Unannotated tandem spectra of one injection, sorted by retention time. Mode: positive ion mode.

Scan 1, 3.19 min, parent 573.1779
mz	Abund (%)
185.0419	27
189.1290	3
199.0370	11
201.1280	3
203.0523	40
215.1432	3
217.0475	4
231.0630	32
249.1479	4
330.6836	2
361.0907	5
365.1052	100
393.1154	15
543.1531	5

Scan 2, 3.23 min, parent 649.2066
mz	Abund (%)
104.9930	8
135.0029	4
193.0231	8
195.0239	2
203.0654	6
225.0497	100
237.0141	4
243.0606	2
269.0394	36
403.1568	5
425.1825	10
557.3111	2

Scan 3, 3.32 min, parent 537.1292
mz	Abund (%)
205.0173	15
217.0168	19
223.0277	11
233.0121	26
235.0276	92
247.0276	32
251.0226	29
253.0381	53
265.0381	100
293.0330	43
311.0432	11
393.0641	91
411.0747	12
423.0752	12

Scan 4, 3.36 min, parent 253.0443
mz	Abund (%)
93.0702	2
121.0650	4
133.0285	13
137.0594	2
151.0388	3
161.0233	62
165.0547	8
179.0336	4
189.0187	4
189.1274	3
193.0496	100
199.1115	3
217.1223	6
221.0189	2

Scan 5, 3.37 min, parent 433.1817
mz	Abund (%)
95.0859	3
97.0294	4
169.0239	4
181.0494	3
191.0698	4
199.1499	3
211.0343	5
233.0777	4
241.0453	9
255.0601	71
270.1235	5
271.1304	5
273.0707	71
433.1828	100

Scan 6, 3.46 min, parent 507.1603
mz	Abund (%)
151.0392	13
152.0428	8
163.0395	4
195.0656	7
224.1363	6
253.1192	23
270.1221	12
271.1320	9
301.0875	9
327.1023	56
327.1396	4
345.1131	8
433.1831	49
507.1662	100

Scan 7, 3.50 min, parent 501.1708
mz	Abund (%)
169.0237	4
211.0340	5
241.0443	11
243.0603	4
255.0602	12
273.0707	100

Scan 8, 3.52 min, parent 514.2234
mz	Abund (%)
97.0293	5
185.1329	8
190.0872	6
198.1037	10
201.1276	8
207.0667	5
213.1273	100
231.1379	61
249.1483	68
276.1226	12
277.1305	28
306.1344	5
307.1425	6
308.1492	26

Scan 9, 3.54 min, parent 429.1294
mz	Abund (%)
173.0231	26
189.0546	31
191.0336	19
193.0495	23
205.0491	74
207.0647	20
217.0471	100
221.0808	44
231.0634	23
249.0726	29
305.0807	15
379.0805	16
397.0907	23
411.1045	15

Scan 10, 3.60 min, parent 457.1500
mz	Abund (%)
133.1008	9
149.0598	5
177.0547	16
191.0702	5
191.1422	5
199.0365	42
202.0602	5
203.0678	7
213.0522	6
231.0627	100
248.0646	7
249.0736	5
439.1402	5
457.1501	30

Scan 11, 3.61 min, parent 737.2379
mz	Abund (%)
157.9377	3
168.9913	3
173.0566	4
181.0507	3
191.0693	4
205.8858	4
217.0468	21
289.0677	4
309.6778	4
361.0887	11
590.5001	4
737.2405	100

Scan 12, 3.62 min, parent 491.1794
mz	Abund (%)
97.0289	4
105.0701	3
133.0649	14
145.0286	9
177.0545	35
195.0652	100
229.1228	3
251.1040	6
254.1272	3
255.1357	7
311.1254	8
417.1881	66
431.1684	5
491.1793	52

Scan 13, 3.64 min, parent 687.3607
mz	Abund (%)
161.0596	3
205.0498	5
219.0663	2
264.1019	4
385.1665	6
386.1757	3
435.1121	4
449.1256	10
450.1352	100
451.1417	4
463.1428	4
507.2932	9
509.3122	3
687.3525	25

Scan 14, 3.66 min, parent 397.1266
mz	Abund (%)
189.0545	20
190.0622	3
191.0703	6
203.0700	4
235.1700	4
259.0766	3
277.0852	5
287.0694	4
305.0797	6
319.0961	7
333.0761	3
347.0912	8
365.1020	13
397.1255	100

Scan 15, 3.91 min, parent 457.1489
mz	Abund (%)
149.0597	4
177.0545	10
191.0703	4
199.0365	31
202.0601	4
203.0678	6
213.0517	5
230.0549	3
231.0254	4
231.0627	100
248.0654	8
310.1077	3
407.1104	5
457.1517	7

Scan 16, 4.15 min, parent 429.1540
mz	Abund (%)
145.0623	24
191.0704	21
193.0493	20
203.0678	40
204.0757	37
205.0493	17
207.0648	23
229.0467	17
231.0628	21
261.0730	44
379.1174	39
383.1461	100
411.1434	53
429.1494	70

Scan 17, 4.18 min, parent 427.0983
mz	Abund (%)
161.0233	52
165.0545	10
175.0390	21
193.0496	68
203.0683	27
205.0493	30
207.0650	27
221.0445	22
289.0482	11
317.0438	14
349.0702	11
367.0807	24
395.0720	21
427.0974	100

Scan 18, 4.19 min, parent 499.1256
mz	Abund (%)
137.0601	7
231.0630	7
243.0270	7
244.0351	7
257.0416	9
261.0371	16
261.0726	16
275.0522	19
391.0790	7
423.1051	13
455.1313	45
467.0956	26
481.0637	17
499.1208	100

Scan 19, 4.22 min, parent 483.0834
mz	Abund (%)
143.0847	5
157.1004	6
189.1630	6
199.1480	21
201.1621	5
217.1587	95
231.0264	39
231.0616	9
235.1693	32
245.0407	5
277.0658	6
285.0741	13
451.0996	5
483.0842	100

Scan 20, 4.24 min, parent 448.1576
mz	Abund (%)
175.0388	33
193.0496	32
207.0652	100
275.0702	25
303.0652	30
307.0962	17
321.0757	13
331.0601	37
335.0914	46
349.0705	11
353.1022	15
363.0859	72
381.0964	34
395.1129	16

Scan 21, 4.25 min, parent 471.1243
mz	Abund (%)
177.0542	5
191.0701	4
199.0362	14
203.0683	3
223.0953	4
231.0630	32
245.0209	4
263.0524	88
309.2032	8
407.0739	6
411.1032	15
439.1010	16
453.1071	7
471.1248	100

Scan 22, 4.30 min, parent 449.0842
mz	Abund (%)
147.0441	12
175.0389	28
176.0424	23
193.0496	29
194.0527	19
207.0652	77
208.0685	80
229.0471	25
243.0263	100
332.0640	8
336.0948	9
364.0899	21
405.0939	24
449.0843	9

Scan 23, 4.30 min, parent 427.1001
mz	Abund (%)
161.0233	49
161.0597	64
189.0182	68
189.0544	14
193.0498	21
207.0288	100
207.0642	24
221.0446	80
221.0797	37
317.0438	11
323.0906	14
351.0864	12
377.0640	19
395.0743	9

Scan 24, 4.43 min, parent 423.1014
mz	Abund (%)
95.0858	5
147.1165	5
149.0602	13
150.0630	6
187.1477	9
203.0683	59
207.0656	12
208.0689	6
214.9012	5
243.0265	47
246.2733	5
252.1914	5
379.1160	8
423.1041	100

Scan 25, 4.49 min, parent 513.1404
mz	Abund (%)
229.0473	4
231.0267	5
231.0615	8
243.0258	18
244.0342	86
261.0739	21
275.0525	42
342.2851	6
420.0805	6
421.0870	8
437.1208	6
449.0836	13
481.1112	100
513.1409	98

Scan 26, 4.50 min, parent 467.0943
mz	Abund (%)
197.0209	12
198.0287	5
228.0393	6
229.0471	63
231.0267	8
231.0622	4
247.0204	4
261.0732	6
359.0881	4
391.1167	4
411.1056	4
435.1071	13
439.0953	6
467.0924	100

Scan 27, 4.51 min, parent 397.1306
mz	Abund (%)
159.0440	34
175.0390	30
189.0546	23
190.0625	13
191.0703	100
191.0938	12
192.0972	13
193.0496	22
207.0651	49
305.0792	10
319.0953	16
337.1067	10
365.1014	24
397.1301	13

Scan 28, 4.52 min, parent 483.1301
mz	Abund (%)
201.0520	4
229.0471	11
231.0262	8
245.0420	5
246.0508	3
260.0657	9
261.0737	6
395.1461	9
407.1113	7
419.0740	4
433.0870	3
439.1360	23
451.0999	41
483.1272	100

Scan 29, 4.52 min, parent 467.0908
mz	Abund (%)
197.0208	22
198.0287	53
201.0523	4
202.0599	8
228.0385	4
229.0470	100
230.0549	7
261.0732	39
359.0888	11
391.1155	13
407.1111	7
435.1060	22
439.1400	8
467.0883	47

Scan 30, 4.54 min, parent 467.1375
mz	Abund (%)
197.0202	6
198.0287	100
201.0521	10
202.0601	12
229.0471	33
230.0545	11
231.0620	4
261.0731	11
391.1152	8
403.0795	8
407.1104	14
435.1053	28
439.1376	18
467.1382	5

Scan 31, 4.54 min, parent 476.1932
mz	Abund (%)
147.0440	6
175.0388	25
193.0494	29
205.0496	24
207.0652	100
221.0444	5
229.0465	5
289.0491	4
317.0443	6
349.0710	5
363.0861	4
377.0668	11
409.0909	4
435.1044	39

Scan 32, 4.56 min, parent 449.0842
mz	Abund (%)
147.0440	15
148.0474	10
165.0547	5
166.0581	4
175.0389	40
176.0423	32
193.0496	36
194.0529	30
207.0652	100
208.0685	97
243.0263	21
364.0900	5
405.0943	8
449.0849	5

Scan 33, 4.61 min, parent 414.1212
mz	Abund (%)
147.0439	26
148.0471	18
175.0388	51
176.0426	37
193.0499	36
194.0536	31
205.0500	18
206.0536	23
207.0660	100
208.0693	95
304.0688	28
336.0938	11
364.0881	35
382.0970	16

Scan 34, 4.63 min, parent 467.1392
mz	Abund (%)
198.0287	8
202.0601	7
229.0470	100
230.0548	14
231.0268	6
231.0621	8
260.0654	44
261.0733	12
262.0815	6
379.1512	48
391.1166	9
407.1098	4
423.1414	42
435.1059	11

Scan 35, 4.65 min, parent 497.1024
mz	Abund (%)
204.0394	11
229.0474	6
231.0264	100
232.0345	8
233.0426	5
247.0581	4
259.0204	4
263.0524	20
264.0596	7
275.0523	6
291.0480	13
292.0551	12
465.1169	4
497.1047	7

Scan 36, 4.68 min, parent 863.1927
mz	Abund (%)
207.0655	6
229.0467	18
245.0209	100
391.1156	3
407.0886	18
451.0780	11

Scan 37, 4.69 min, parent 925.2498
mz	Abund (%)
229.0471	30
231.0623	4
244.0345	3
257.0428	4
261.0736	10
272.0663	2
275.0524	19
391.1153	7
481.1102	6
495.1269	5
513.1368	100

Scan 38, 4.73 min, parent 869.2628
mz	Abund (%)
171.0413	2
199.0364	24
203.0681	9
213.0520	3
229.0471	73
231.0627	75
247.0579	8
249.0731	100
391.1143	17
435.1051	4
457.1468	42

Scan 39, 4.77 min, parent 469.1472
mz	Abund (%)
197.0209	23
198.0287	13
199.0365	11
229.0471	100
231.0627	19
373.0680	16
377.0989	6
391.1150	6
405.0943	20
419.1100	4
423.1419	3
437.1205	28
451.1362	9
469.1514	5

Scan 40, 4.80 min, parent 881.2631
mz	Abund (%)
197.0212	13
198.0283	8
199.0372	5
229.0471	100
230.0513	5
231.0637	12
261.0737	9
373.0672	10
391.1149	17
405.0943	16
419.1100	4
437.1205	48
451.1350	16
469.1461	29

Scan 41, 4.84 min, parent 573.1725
mz	Abund (%)
85.1019	6
95.0864	9
98.9851	17
109.1020	7
155.0110	24
209.0969	5
237.0914	7
255.1024	18
313.2735	100
335.0942	6
491.1172	7
495.1406	7

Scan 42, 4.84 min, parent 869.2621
mz	Abund (%)
199.0366	19
203.0681	7
229.0476	21
231.0626	100
247.1988	6
249.0735	45
391.1163	10
574.0596	6
736.0164	7

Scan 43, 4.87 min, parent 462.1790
mz	Abund (%)
147.0441	9
175.0391	26
193.0496	23
205.0486	8
207.0653	88
275.0698	9
303.0652	47
307.0962	7
321.0759	7
331.0592	12
335.0921	12
363.0862	100
381.0970	17
395.1134	21

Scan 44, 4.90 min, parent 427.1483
mz	Abund (%)
161.0597	36
175.0388	27
190.0624	100
191.0706	24
193.0494	22
203.0701	56
205.0494	23
221.0450	33
221.0801	27
303.0648	27
335.0901	25
363.0867	26
377.1040	23
395.1151	43

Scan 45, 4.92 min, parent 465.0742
mz	Abund (%)
172.0130	100
205.0499	8
231.0263	13
232.0342	56
250.1788	8
259.0585	9
260.0287	18
347.0539	8
349.0712	7
367.0802	9
377.0632	61
405.0576	87
409.0902	12
437.0843	87

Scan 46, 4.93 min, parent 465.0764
mz	Abund (%)
172.0130	100
175.0368	7
205.0501	7
207.0666	6
231.0256	13
232.0340	54
250.1774	10
259.0582	18
260.0278	29
367.0768	7
377.0614	41
397.1227	6
405.0581	42
437.0850	50

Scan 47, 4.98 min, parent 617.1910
mz	Abund (%)
175.0388	19
191.0712	14
193.0500	19
199.0364	18
203.0675	43
205.0495	24
207.0652	37
229.0471	18
231.0627	68
319.0604	14
333.0745	16
364.1279	46
365.1365	84
409.1259	100

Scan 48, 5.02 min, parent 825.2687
mz	Abund (%)
96.9440	5
156.0910	5
169.2214	6
177.0534	5
189.0548	6
191.0699	9
202.0600	29
367.1506	28
379.1164	24
409.1276	11
411.1420	100
439.1358	64
671.9441	7
720.0687	7

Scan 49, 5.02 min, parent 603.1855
mz	Abund (%)
159.0439	15
177.0546	7
179.0700	3
191.0702	100
192.0779	13
207.0658	3
249.0906	3
277.0849	5
289.0860	4
305.0804	7
333.0754	5
337.1061	10
347.0908	3
365.1016	15

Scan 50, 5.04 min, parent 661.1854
mz	Abund (%)
202.0597	24
218.0553	11
229.0473	66
231.0268	10
244.0329	7
245.0424	47
247.0581	5
260.0653	100
361.9075	5
435.1053	11
540.3701	6
593.7596	5
607.3099	5
661.1888	34

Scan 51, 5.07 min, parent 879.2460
mz	Abund (%)
86.1157	4
109.9854	4
207.0647	7
217.0853	5
228.0393	16
229.0473	100
231.0619	10
246.9803	5
260.0658	17
261.0735	19
391.1167	7
435.1060	58
467.1317	92
619.9099	5

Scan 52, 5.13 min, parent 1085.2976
mz	Abund (%)
91.9521	5
207.0650	7
228.0389	23
229.0470	66
231.0632	14
278.3317	4
390.1076	52
433.0865	5
435.1049	57
467.1312	14
553.1863	8
565.1456	7
597.1723	100
641.1616	20

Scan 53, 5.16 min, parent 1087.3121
mz	Abund (%)
91.9464	11
199.0370	19
229.0474	31
231.0627	63
283.2932	8
379.1526	15
390.1065	8
391.1152	11
423.1418	12
435.1041	44
436.1123	32
437.1180	35
467.1322	100
643.1771	26

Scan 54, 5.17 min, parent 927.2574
mz	Abund (%)
188.0466	8
216.0392	9
252.8805	6
351.8414	7
395.1100	20
411.0199	8
455.1305	37
483.1124	100
858.4522	7

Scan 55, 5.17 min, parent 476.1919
mz	Abund (%)
147.0440	9
165.0547	4
175.0390	26
193.0496	30
207.0652	100
229.0468	4
335.2581	9
363.0853	4

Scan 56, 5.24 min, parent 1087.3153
mz	Abund (%)
80.9527	4
193.8451	5
199.0370	12
229.0480	11
231.0629	44
391.1149	13
419.1114	7
435.1060	28
437.1221	17
467.1314	100
598.1892	7
632.0876	6
1025.9454	8

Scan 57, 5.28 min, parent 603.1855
mz	Abund (%)
159.0439	20
175.0392	25
179.0701	36
191.0703	79
193.0497	28
207.0652	55
249.0911	18
277.0857	29
289.0857	76
305.0802	42
333.0754	31
337.1068	43
347.0918	20
365.1017	100

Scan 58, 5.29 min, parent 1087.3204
mz	Abund (%)
177.0549	2
199.0365	28
203.0683	6
213.0527	2
229.0469	28
231.0627	100
379.1512	2
391.1134	3
405.0964	3
423.1407	4
435.1066	4
437.0634	3
437.1201	31
467.1315	32

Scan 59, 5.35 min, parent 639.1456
mz	Abund (%)
191.0702	2
227.0314	59
228.0392	91
229.0471	100
246.0497	2
247.0575	2
433.0893	10

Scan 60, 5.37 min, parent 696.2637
mz	Abund (%)
81.0705	5
85.0289	3
95.0860	5
109.1014	3
147.0440	6
175.0389	17
193.0495	16
207.0651	100
221.0805	3
245.2262	10
263.2367	12
337.2734	11
363.0857	4
395.1122	5

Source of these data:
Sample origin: Stachytarpheta cayennensis
Mass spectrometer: Q Exactive
Run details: method: C18 reverse phase, positive mode, Q Exactive; material: plant; latitude and longitude as deposited: 21.64 N, 158.05 W; extract: methanol-water (4:1)
Title: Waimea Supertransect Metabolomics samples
